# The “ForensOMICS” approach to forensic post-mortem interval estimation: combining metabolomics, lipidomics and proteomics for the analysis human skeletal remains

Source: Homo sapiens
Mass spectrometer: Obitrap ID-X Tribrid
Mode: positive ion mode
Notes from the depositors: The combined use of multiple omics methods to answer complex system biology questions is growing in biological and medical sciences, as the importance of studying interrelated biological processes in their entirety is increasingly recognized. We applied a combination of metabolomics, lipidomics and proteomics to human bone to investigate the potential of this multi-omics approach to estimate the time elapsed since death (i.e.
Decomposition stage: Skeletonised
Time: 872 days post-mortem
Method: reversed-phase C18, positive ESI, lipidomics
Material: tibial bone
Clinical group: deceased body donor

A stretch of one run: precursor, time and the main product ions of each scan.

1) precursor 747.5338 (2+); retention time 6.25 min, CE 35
<pre>
128.429 (6%)
131.070 (7%)
133.086 (83%)
173.460 (100%)
177.112 (43%)
181.696 (8%)
190.698 (6%)
199.125 (13%)
221.138 (29%)
229.651 (8%)
265.164 (8%)
283.668 (7%)
309.190 (7%)
312.442 (6%)
341.342 (9%)
353.216 (8%)
385.369 (14%)
429.436 (7%)
573.794 (7%)
665.351 (8%)
700.031 (7%)
730.539 (9%)
739.269 (7%)
739.525 (12%)
749.450 (7%)
853.328 (7%)
911.606 (8%)
940.142 (7%)
1019.585 (8%)
1032.610 (8%)
1048.643 (11%)
1080.788 (9%)
1093.674 (8%)
1169.849 (11%)
1212.874 (8%)
1213.868 (8%)
</pre>

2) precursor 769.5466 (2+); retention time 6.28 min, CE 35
<pre>
131.070 (10%)
133.086 (100%)
155.099 (6%)
158.159 (6%)
161.116 (9%)
173.455 (43%)
173.465 (45%)
175.096 (12%)
177.112 (59%)
179.555 (6%)
199.125 (11%)
221.138 (32%)
228.955 (7%)
229.652 (9%)
251.665 (8%)
327.201 (9%)
334.228 (6%)
341.341 (18%)
341.997 (7%)
385.367 (12%)
390.596 (7%)
397.239 (8%)
455.337 (10%)
455.372 (10%)
456.335 (7%)
521.386 (7%)
546.300 (7%)
599.381 (8%)
761.538 (10%)
769.548 (31%)
996.126 (8%)
1005.614 (8%)
1168.840 (9%)
1212.878 (10%)
1257.904 (9%)
1345.968 (10%)
</pre>

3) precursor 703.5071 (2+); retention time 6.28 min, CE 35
<pre>
125.000 (3%)
133.086 (15%)
173.455 (6%)
173.464 (8%)
177.112 (6%)
184.073 (100%)
</pre>

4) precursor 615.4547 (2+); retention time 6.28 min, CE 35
<pre>
113.966 (4%)
117.091 (4%)
117.148 (4%)
126.794 (4%)
133.086 (100%)
136.575 (4%)
148.578 (5%)
151.229 (5%)
169.374 (5%)
173.462 (68%)
177.112 (42%)
178.635 (6%)
199.125 (7%)
216.921 (6%)
219.122 (6%)
221.138 (25%)
260.522 (6%)
266.452 (6%)
283.174 (7%)
296.730 (6%)
308.945 (7%)
317.960 (6%)
327.365 (6%)
353.217 (11%)
492.420 (6%)
623.545 (7%)
722.367 (7%)
</pre>

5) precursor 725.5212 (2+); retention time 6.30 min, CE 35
<pre>
131.070 (6%)
133.086 (100%)
173.458 (67%)
173.467 (9%)
175.096 (7%)
177.112 (40%)
199.125 (6%)
221.138 (30%)
221.640 (7%)
239.148 (5%)
243.151 (6%)
251.665 (7%)
265.164 (11%)
283.174 (6%)
309.191 (10%)
321.095 (5%)
341.341 (19%)
371.231 (5%)
385.368 (7%)
542.488 (6%)
576.111 (5%)
621.545 (6%)
625.657 (6%)
717.507 (11%)
855.506 (7%)
872.542 (6%)
960.594 (12%)
961.599 (7%)
1004.608 (7%)
1048.646 (7%)
1080.796 (6%)
1103.233 (6%)
1124.818 (9%)
1125.822 (13%)
1212.879 (8%)
1256.887 (8%)
</pre>

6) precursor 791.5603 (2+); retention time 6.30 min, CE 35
<pre>
133.086 (100%)
134.089 (5%)
173.454 (8%)
173.463 (34%)
175.096 (7%)
177.112 (52%)
199.125 (15%)
221.138 (24%)
243.151 (5%)
251.665 (5%)
265.164 (10%)
277.215 (9%)
283.175 (5%)
309.192 (5%)
341.342 (11%)
353.217 (5%)
385.368 (14%)
397.243 (6%)
479.373 (5%)
549.376 (6%)
615.498 (5%)
661.464 (17%)
723.432 (6%)
774.567 (6%)
783.545 (7%)
916.566 (5%)
960.591 (5%)
1004.615 (9%)
1048.645 (8%)
1092.673 (7%)
1093.668 (10%)
1181.741 (5%)
1256.902 (8%)
1257.901 (8%)
1300.938 (7%)
1345.967 (6%)
</pre>

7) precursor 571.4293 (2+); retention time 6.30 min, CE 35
<pre>
111.116 (6%)
117.091 (11%)
133.086 (100%)
134.089 (7%)
147.338 (6%)
147.348 (6%)
147.359 (14%)
147.368 (7%)
155.099 (6%)
173.458 (29%)
175.097 (7%)
177.112 (47%)
178.116 (6%)
199.125 (11%)
221.138 (25%)
229.653 (9%)
265.164 (7%)
309.190 (9%)
341.342 (9%)
353.218 (6%)
371.228 (11%)
372.230 (7%)
385.368 (9%)
428.260 (10%)
428.763 (11%)
554.434 (23%)
591.359 (6%)
635.381 (9%)
679.412 (7%)
696.431 (6%)
723.438 (6%)
740.464 (8%)
769.732 (6%)
828.513 (6%)
904.690 (6%)
948.726 (6%)
</pre>

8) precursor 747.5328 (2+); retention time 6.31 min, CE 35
<pre>
129.642 (6%)
133.086 (80%)
173.460 (100%)
177.112 (42%)
199.125 (9%)
221.138 (23%)
229.652 (12%)
309.190 (13%)
421.271 (9%)
461.479 (10%)
464.175 (11%)
537.335 (9%)
720.484 (10%)
730.534 (12%)
739.523 (16%)
747.540 (27%)
872.545 (11%)
1213.873 (12%)
1242.122 (10%)
</pre>

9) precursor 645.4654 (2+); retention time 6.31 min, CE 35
<pre>
115.873 (7%)
117.091 (17%)
124.080 (10%)
125.374 (8%)
126.452 (6%)
133.086 (100%)
134.150 (7%)
138.797 (8%)
140.478 (9%)
147.285 (8%)
147.331 (10%)
147.341 (12%)
147.351 (20%)
147.362 (30%)
147.372 (15%)
147.381 (11%)
167.454 (9%)
169.136 (9%)
173.461 (73%)
177.112 (41%)
216.892 (10%)
218.517 (8%)
220.238 (8%)
221.138 (19%)
264.268 (16%)
265.163 (9%)
265.272 (20%)
299.443 (10%)
307.874 (10%)
313.311 (13%)
353.216 (12%)
429.958 (11%)
559.979 (11%)
584.106 (11%)
627.587 (11%)
689.722 (11%)
</pre>

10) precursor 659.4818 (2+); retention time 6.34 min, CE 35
<pre>
117.091 (16%)
133.086 (100%)
138.914 (6%)
147.342 (9%)
147.353 (15%)
147.363 (17%)
147.373 (9%)
161.117 (6%)
173.457 (34%)
173.466 (11%)
175.096 (10%)
177.112 (50%)
199.125 (13%)
202.922 (6%)
205.323 (7%)
206.954 (6%)
221.138 (46%)
221.640 (8%)
222.651 (6%)
235.263 (6%)
243.151 (16%)
255.903 (6%)
265.164 (11%)
321.239 (7%)
341.342 (14%)
385.369 (9%)
397.243 (8%)
642.489 (10%)
723.447 (7%)
740.468 (7%)
785.672 (7%)
829.511 (9%)
872.542 (13%)
1036.775 (9%)
1080.798 (6%)
1121.837 (7%)
</pre>

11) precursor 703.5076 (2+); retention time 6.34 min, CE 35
<pre>
125.000 (2%)
133.086 (4%)
173.456 (4%)
184.073 (100%)
</pre>

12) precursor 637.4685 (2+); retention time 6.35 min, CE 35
<pre>
117.091 (18%)
118.766 (6%)
126.703 (6%)
133.086 (100%)
160.200 (6%)
173.461 (88%)
177.112 (40%)
179.924 (8%)
192.866 (10%)
198.358 (7%)
199.125 (10%)
211.425 (8%)
221.138 (23%)
238.123 (8%)
241.813 (8%)
243.150 (9%)
251.664 (9%)
297.316 (13%)
310.650 (8%)
341.342 (20%)
458.059 (9%)
478.419 (9%)
485.295 (8%)
500.202 (8%)
629.457 (21%)
767.463 (14%)
784.484 (12%)
810.494 (11%)
872.537 (13%)
</pre>

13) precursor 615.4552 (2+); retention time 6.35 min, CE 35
<pre>
133.086 (100%)
134.089 (10%)
161.117 (9%)
173.454 (32%)
173.463 (85%)
177.112 (59%)
199.125 (14%)
199.536 (10%)
221.138 (35%)
221.639 (9%)
251.449 (9%)
265.165 (11%)
283.175 (13%)
309.191 (10%)
341.342 (22%)
366.676 (11%)
385.367 (11%)
397.246 (11%)
415.255 (14%)
416.255 (13%)
457.896 (9%)
472.285 (11%)
567.763 (9%)
572.243 (10%)
598.461 (21%)
635.384 (17%)
696.431 (12%)
723.439 (13%)
767.464 (13%)
784.486 (12%)
785.497 (10%)
892.773 (11%)
948.726 (11%)
992.745 (13%)
1028.052 (10%)
1037.769 (11%)
</pre>

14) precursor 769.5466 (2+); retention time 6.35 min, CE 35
<pre>
133.086 (100%)
145.675 (11%)
147.337 (17%)
147.346 (19%)
147.356 (38%)
147.366 (29%)
147.375 (15%)
159.642 (11%)
173.455 (36%)
173.464 (37%)
177.112 (43%)
183.262 (11%)
195.147 (11%)
199.125 (16%)
221.138 (17%)
228.863 (10%)
243.558 (12%)
258.574 (11%)
309.192 (11%)
327.202 (15%)
341.340 (15%)
385.367 (23%)
524.781 (13%)
677.834 (15%)
733.931 (15%)
769.551 (25%)
922.128 (15%)
1123.933 (16%)
1457.218 (16%)
1502.347 (13%)
</pre>

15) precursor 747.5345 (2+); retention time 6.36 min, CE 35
<pre>
131.070 (7%)
133.086 (100%)
140.856 (4%)
145.829 (4%)
148.426 (4%)
172.713 (5%)
173.458 (63%)
175.096 (5%)
177.112 (52%)
181.364 (5%)
199.125 (11%)
207.637 (5%)
207.710 (5%)
221.138 (29%)
225.454 (5%)
244.176 (5%)
265.164 (11%)
295.086 (4%)
297.314 (9%)
309.191 (7%)
322.584 (5%)
325.266 (6%)
341.342 (16%)
353.218 (7%)
385.368 (13%)
397.244 (7%)
406.796 (6%)
452.124 (5%)
606.564 (6%)
623.554 (7%)
730.535 (8%)
739.522 (12%)
872.542 (6%)
1081.790 (6%)
1213.885 (8%)
1256.909 (9%)
</pre>

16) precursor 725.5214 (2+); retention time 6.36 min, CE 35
<pre>
131.070 (3%)
133.086 (37%)
134.089 (4%)
146.982 (10%)
155.099 (3%)
173.458 (33%)
177.112 (22%)
199.125 (3%)
221.138 (11%)
243.152 (2%)
243.654 (2%)
265.165 (3%)
283.174 (4%)
309.191 (5%)
341.342 (7%)
385.368 (3%)
397.245 (3%)
502.499 (4%)
542.491 (100%)
543.493 (17%)
666.483 (83%)
667.487 (17%)
717.008 (4%)
717.509 (4%)
872.539 (2%)
917.577 (3%)
1005.622 (3%)
1036.768 (3%)
1080.798 (4%)
1124.825 (3%)
1125.825 (3%)
1168.850 (3%)
1232.429 (3%)
1256.903 (4%)
1257.903 (4%)
1438.871 (2%)
</pre>

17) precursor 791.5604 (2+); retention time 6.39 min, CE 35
<pre>
133.086 (100%)
134.089 (9%)
142.143 (4%)
173.462 (68%)
175.096 (10%)
177.112 (49%)
178.243 (5%)
178.967 (5%)
199.125 (10%)
216.044 (5%)
221.138 (25%)
225.709 (5%)
239.149 (7%)
243.152 (9%)
265.164 (7%)
276.558 (5%)
277.215 (7%)
309.191 (7%)
341.341 (11%)
353.217 (9%)
397.243 (7%)
472.463 (6%)
475.343 (8%)
479.375 (5%)
661.467 (17%)
774.574 (8%)
783.051 (6%)
783.545 (11%)
828.513 (6%)
1004.620 (11%)
1126.450 (6%)
1169.838 (6%)
1212.874 (8%)
1301.931 (8%)
</pre>

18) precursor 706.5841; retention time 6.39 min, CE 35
<pre>
86.097 (11%)
125.001 (8%)
184.075 (100%)
185.078 (21%)
186.079 (17%)
187.082 (3%)
</pre>

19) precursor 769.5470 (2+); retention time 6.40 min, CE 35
<pre>
133.086 (82%)
133.120 (6%)
133.265 (5%)
134.090 (7%)
135.102 (5%)
136.698 (5%)
140.870 (5%)
141.655 (5%)
149.691 (6%)
173.458 (100%)
175.096 (7%)
177.112 (44%)
199.125 (9%)
221.139 (16%)
243.151 (8%)
265.164 (9%)
313.275 (9%)
341.341 (13%)
453.362 (8%)
454.363 (9%)
455.337 (9%)
477.359 (10%)
478.361 (11%)
602.518 (8%)
651.456 (7%)
707.068 (8%)
734.599 (8%)
761.534 (11%)
769.549 (21%)
1256.906 (11%)
</pre>

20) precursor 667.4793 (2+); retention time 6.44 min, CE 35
<pre>
130.151 (6%)
133.086 (100%)
134.089 (8%)
137.428 (6%)
147.333 (9%)
147.341 (10%)
147.353 (13%)
147.363 (21%)
147.373 (12%)
147.382 (14%)
147.392 (6%)
155.601 (6%)
173.455 (25%)
173.464 (32%)
177.112 (50%)
179.450 (7%)
191.422 (7%)
197.070 (8%)
199.125 (14%)
221.138 (17%)
231.200 (8%)
265.164 (9%)
299.405 (8%)
313.310 (14%)
400.458 (9%)
434.982 (8%)
628.196 (8%)
659.466 (16%)
667.475 (8%)
784.497 (9%)
1008.737 (10%)
1009.737 (10%)
1053.773 (8%)
1142.466 (10%)
</pre>

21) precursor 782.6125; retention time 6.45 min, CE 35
<pre>
86.096 (6%)
125.000 (7%)
184.073 (100%)
</pre>

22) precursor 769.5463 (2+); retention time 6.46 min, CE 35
<pre>
133.086 (67%)
173.460 (100%)
174.092 (6%)
175.715 (6%)
177.112 (44%)
199.125 (12%)
221.138 (17%)
238.074 (7%)
243.151 (8%)
251.665 (10%)
261.968 (6%)
289.937 (6%)
313.273 (9%)
329.387 (7%)
337.275 (7%)
341.340 (16%)
348.434 (7%)
352.869 (8%)
353.217 (12%)
385.369 (11%)
411.313 (7%)
454.361 (9%)
455.337 (11%)
455.374 (16%)
478.362 (9%)
479.374 (8%)
485.783 (7%)
496.373 (8%)
562.118 (8%)
568.570 (7%)
592.501 (22%)
734.601 (10%)
769.551 (21%)
926.445 (9%)
1164.720 (8%)
1345.943 (9%)
</pre>

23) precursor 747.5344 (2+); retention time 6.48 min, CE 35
<pre>
131.070 (6%)
133.086 (100%)
173.453 (7%)
173.463 (45%)
175.096 (9%)
177.112 (44%)
178.115 (6%)
199.125 (14%)
199.627 (7%)
221.138 (24%)
223.154 (5%)
229.652 (5%)
243.151 (7%)
265.165 (8%)
283.175 (5%)
309.191 (11%)
341.342 (17%)
353.216 (8%)
385.369 (11%)
491.376 (5%)
730.544 (8%)
739.520 (8%)
855.510 (6%)
899.540 (6%)
916.563 (8%)
992.753 (5%)
1036.766 (7%)
1037.775 (5%)
1049.648 (5%)
1080.800 (6%)
1124.825 (9%)
1125.832 (8%)
1212.882 (7%)
1256.904 (7%)
1293.313 (5%)
1300.918 (7%)
</pre>

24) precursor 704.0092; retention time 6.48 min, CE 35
<pre>
86.097 (8%)
125.001 (6%)
184.075 (100%)
</pre>

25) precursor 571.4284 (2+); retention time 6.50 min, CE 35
<pre>
107.201 (4%)
117.091 (12%)
125.132 (4%)
133.086 (100%)
134.039 (4%)
134.089 (7%)
141.268 (4%)
155.250 (4%)
163.941 (4%)
168.804 (4%)
173.461 (79%)
175.096 (5%)
177.112 (49%)
177.986 (5%)
195.123 (5%)
199.125 (16%)
221.138 (32%)
227.637 (4%)
229.652 (9%)
298.963 (5%)
309.190 (7%)
341.341 (9%)
353.217 (7%)
371.228 (13%)
372.231 (11%)
396.933 (5%)
397.171 (5%)
428.260 (6%)
554.434 (19%)
591.361 (6%)
636.384 (6%)
652.412 (8%)
679.413 (8%)
767.470 (6%)
905.691 (8%)
932.316 (6%)
</pre>

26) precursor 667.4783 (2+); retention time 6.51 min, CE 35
<pre>
131.070 (7%)
133.086 (100%)
134.089 (5%)
173.456 (59%)
173.466 (24%)
177.112 (39%)
199.126 (8%)
200.649 (5%)
221.138 (24%)
239.148 (5%)
269.283 (6%)
272.143 (5%)
279.842 (5%)
283.175 (8%)
309.190 (9%)
313.310 (15%)
353.218 (10%)
357.337 (11%)
399.231 (5%)
406.649 (6%)
476.210 (6%)
529.411 (5%)
538.828 (5%)
652.472 (7%)
658.962 (8%)
659.467 (8%)
699.303 (5%)
740.462 (8%)
784.487 (7%)
829.525 (7%)
961.595 (5%)
1004.615 (8%)
1052.763 (6%)
1097.789 (6%)
1140.807 (6%)
1185.841 (7%)
</pre>

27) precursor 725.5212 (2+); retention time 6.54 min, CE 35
<pre>
131.070 (6%)
133.086 (100%)
146.982 (12%)
147.342 (7%)
147.352 (10%)
147.362 (15%)
147.371 (6%)
147.381 (6%)
173.458 (40%)
175.096 (9%)
177.112 (42%)
199.126 (6%)
203.740 (6%)
221.138 (24%)
221.640 (6%)
229.653 (6%)
240.547 (7%)
243.151 (6%)
341.342 (20%)
353.218 (8%)
366.016 (6%)
385.368 (8%)
413.296 (6%)
457.467 (6%)
542.490 (98%)
543.493 (15%)
568.323 (6%)
666.483 (90%)
667.487 (16%)
717.009 (8%)
828.508 (7%)
916.567 (11%)
937.429 (8%)
961.592 (7%)
1080.797 (7%)
1351.720 (9%)
</pre>

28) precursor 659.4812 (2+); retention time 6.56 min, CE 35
<pre>
117.091 (17%)
133.086 (100%)
134.089 (12%)
173.455 (30%)
173.464 (34%)
175.097 (9%)
177.112 (45%)
199.125 (16%)
221.138 (34%)
243.151 (8%)
265.164 (12%)
283.174 (16%)
309.190 (11%)
341.342 (18%)
342.343 (7%)
353.218 (15%)
385.368 (12%)
397.244 (9%)
635.382 (7%)
642.487 (15%)
651.471 (10%)
679.419 (7%)
696.440 (10%)
740.467 (8%)
784.487 (12%)
828.514 (15%)
829.523 (8%)
899.539 (8%)
916.563 (12%)
992.741 (10%)
993.756 (7%)
1037.781 (8%)
1080.792 (14%)
1081.794 (11%)
1124.824 (10%)
1168.849 (8%)
</pre>

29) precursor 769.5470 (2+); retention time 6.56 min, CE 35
<pre>
133.086 (85%)
136.872 (7%)
169.159 (8%)
173.458 (100%)
177.112 (40%)
199.125 (12%)
221.139 (20%)
227.128 (9%)
229.652 (9%)
299.174 (7%)
307.800 (8%)
309.190 (9%)
318.496 (8%)
341.342 (10%)
346.468 (8%)
359.096 (8%)
385.368 (12%)
434.012 (8%)
441.339 (7%)
453.359 (10%)
454.360 (13%)
455.372 (9%)
456.377 (13%)
477.356 (11%)
478.361 (9%)
496.372 (16%)
592.502 (20%)
734.595 (9%)
746.115 (7%)
769.546 (19%)
987.583 (10%)
1048.647 (12%)
1092.674 (10%)
1136.293 (9%)
1169.842 (9%)
1257.906 (9%)
</pre>

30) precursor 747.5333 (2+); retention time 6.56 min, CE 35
<pre>
129.095 (5%)
133.086 (100%)
134.089 (8%)
140.245 (7%)
141.937 (6%)
142.140 (6%)
155.099 (8%)
165.811 (7%)
173.456 (49%)
173.465 (32%)
175.096 (7%)
177.112 (49%)
178.115 (8%)
181.943 (7%)
184.073 (9%)
199.125 (9%)
221.138 (25%)
221.417 (7%)
226.842 (7%)
228.644 (7%)
251.664 (8%)
352.441 (8%)
353.216 (10%)
358.246 (7%)
409.482 (7%)
410.801 (8%)
488.324 (9%)
489.685 (8%)
511.171 (9%)
1418.133 (10%)
</pre>

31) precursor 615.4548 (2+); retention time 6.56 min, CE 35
<pre>
117.091 (13%)
133.086 (100%)
155.098 (6%)
161.118 (6%)
167.724 (5%)
173.454 (23%)
173.464 (50%)
177.112 (50%)
178.115 (5%)
199.125 (14%)
201.761 (5%)
213.500 (5%)
221.138 (29%)
229.066 (5%)
229.651 (6%)
265.165 (7%)
309.190 (7%)
341.342 (11%)
353.217 (7%)
415.254 (10%)
461.039 (5%)
502.057 (5%)
598.461 (6%)
606.942 (8%)
679.406 (9%)
696.437 (6%)
740.460 (9%)
741.473 (10%)
767.466 (6%)
790.215 (6%)
816.647 (6%)
828.512 (12%)
948.001 (7%)
948.721 (7%)
992.739 (12%)
1053.535 (6%)
</pre>

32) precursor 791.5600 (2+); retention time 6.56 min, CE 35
<pre>
132.566 (5%)
133.086 (100%)
134.089 (7%)
135.101 (5%)
142.462 (6%)
147.326 (6%)
147.343 (11%)
147.353 (21%)
147.364 (15%)
147.373 (9%)
147.383 (8%)
173.460 (50%)
177.112 (51%)
189.844 (7%)
199.125 (13%)
221.138 (25%)
243.153 (7%)
262.934 (6%)
306.464 (8%)
309.190 (13%)
341.342 (9%)
347.664 (8%)
353.217 (10%)
385.369 (9%)
426.343 (7%)
516.176 (9%)
521.970 (8%)
603.533 (11%)
783.554 (12%)
1048.652 (13%)
1169.857 (10%)
1256.890 (11%)
1257.902 (9%)
1326.799 (9%)
1389.977 (10%)
1475.688 (9%)
</pre>

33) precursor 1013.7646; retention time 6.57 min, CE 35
<pre>
107.085 (56%)
109.101 (100%)
110.080 (32%)
114.951 (43%)
119.085 (45%)
123.117 (42%)
133.102 (54%)
151.112 (69%)
183.859 (46%)
187.112 (47%)
191.894 (50%)
467.373 (72%)
626.276 (62%)
651.967 (51%)
707.045 (59%)
793.448 (56%)
819.580 (59%)
839.568 (54%)
928.124 (71%)
967.686 (59%)
</pre>

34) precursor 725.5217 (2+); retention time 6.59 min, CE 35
<pre>
131.070 (9%)
133.086 (100%)
161.117 (11%)
173.454 (27%)
173.464 (43%)
175.096 (7%)
177.112 (69%)
199.125 (11%)
221.138 (25%)
221.641 (7%)
251.665 (10%)
265.164 (8%)
283.175 (9%)
309.191 (9%)
341.342 (18%)
385.368 (8%)
397.244 (8%)
398.406 (7%)
542.492 (26%)
666.485 (18%)
717.508 (20%)
784.489 (7%)
828.518 (10%)
856.520 (7%)
892.168 (6%)
953.198 (7%)
1004.618 (7%)
1005.633 (7%)
1049.650 (7%)
1080.785 (8%)
1081.800 (9%)
1169.854 (9%)
1248.767 (6%)
1257.900 (7%)
1279.553 (8%)
1301.938 (8%)
</pre>

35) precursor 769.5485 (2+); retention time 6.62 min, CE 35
<pre>
133.086 (100%)
173.461 (61%)
175.097 (6%)
177.112 (49%)
199.125 (11%)
207.639 (6%)
221.138 (28%)
265.164 (8%)
309.191 (8%)
341.342 (12%)
385.367 (11%)
397.241 (6%)
453.358 (7%)
454.362 (7%)
467.375 (7%)
479.338 (6%)
483.369 (10%)
495.366 (7%)
592.501 (12%)
734.599 (7%)
761.035 (7%)
761.536 (10%)
769.549 (17%)
855.519 (7%)
916.564 (9%)
1004.623 (7%)
1080.795 (6%)
1119.675 (7%)
1124.821 (8%)
1168.838 (8%)
1169.837 (6%)
1181.734 (7%)
1212.870 (9%)
1213.882 (9%)
1256.900 (11%)
1300.936 (7%)
</pre>

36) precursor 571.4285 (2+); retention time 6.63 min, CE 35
<pre>
117.091 (10%)
133.086 (100%)
134.089 (8%)
147.339 (12%)
147.348 (9%)
147.359 (26%)
147.369 (13%)
173.459 (57%)
177.112 (44%)
178.116 (9%)
199.125 (11%)
207.638 (9%)
221.138 (33%)
265.164 (13%)
302.017 (9%)
340.172 (8%)
341.341 (9%)
346.811 (8%)
353.217 (10%)
371.228 (18%)
385.368 (9%)
428.763 (9%)
489.947 (8%)
554.436 (17%)
562.913 (9%)
633.977 (10%)
635.385 (13%)
636.392 (9%)
679.411 (16%)
693.884 (9%)
696.438 (12%)
723.439 (9%)
767.462 (11%)
784.492 (8%)
1094.232 (8%)
1123.272 (12%)
</pre>

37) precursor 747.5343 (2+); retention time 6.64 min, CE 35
<pre>
131.070 (12%)
133.086 (100%)
134.089 (10%)
147.347 (6%)
147.355 (17%)
147.366 (11%)
147.377 (10%)
173.457 (32%)
175.096 (6%)
177.112 (57%)
199.125 (17%)
221.138 (23%)
265.164 (9%)
297.315 (5%)
309.190 (7%)
325.268 (8%)
341.341 (15%)
353.218 (8%)
355.793 (8%)
385.368 (17%)
397.246 (9%)
467.375 (7%)
491.374 (8%)
552.074 (6%)
730.539 (6%)
739.518 (9%)
917.570 (7%)
967.570 (6%)
1004.618 (10%)
1092.679 (6%)
1125.839 (11%)
1168.857 (8%)
1169.861 (9%)
1227.861 (6%)
1256.901 (8%)
1345.966 (9%)
</pre>

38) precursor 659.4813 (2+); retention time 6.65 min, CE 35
<pre>
117.091 (15%)
133.086 (100%)
134.089 (9%)
151.841 (6%)
173.461 (71%)
175.097 (9%)
177.112 (45%)
199.125 (19%)
215.326 (6%)
221.138 (32%)
221.196 (6%)
221.639 (9%)
265.164 (12%)
275.740 (7%)
283.173 (8%)
297.314 (9%)
309.190 (15%)
341.341 (21%)
353.218 (9%)
385.366 (13%)
441.268 (6%)
465.706 (6%)
535.453 (6%)
604.270 (8%)
642.486 (15%)
650.968 (7%)
651.474 (7%)
696.435 (8%)
740.458 (9%)
768.465 (8%)
784.491 (10%)
872.537 (8%)
1036.768 (9%)
1081.802 (9%)
1124.823 (7%)
1125.830 (10%)
</pre>

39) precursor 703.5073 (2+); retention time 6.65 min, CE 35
<pre>
125.000 (3%)
133.086 (18%)
147.354 (4%)
147.364 (3%)
173.461 (9%)
177.112 (5%)
184.073 (100%)
199.125 (3%)
221.138 (6%)
353.218 (3%)
695.499 (3%)
</pre>

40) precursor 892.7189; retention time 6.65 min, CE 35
<pre>
93.070 (35%)
95.085 (74%)
96.072 (27%)
99.895 (29%)
109.101 (39%)
121.101 (65%)
133.086 (46%)
160.883 (42%)
171.196 (43%)
172.025 (45%)
210.217 (45%)
224.934 (48%)
277.216 (100%)
501.403 (63%)
501.735 (59%)
590.486 (57%)
612.614 (59%)
763.429 (58%)
796.660 (55%)
825.573 (59%)
840.680 (75%)
875.712 (69%)
</pre>
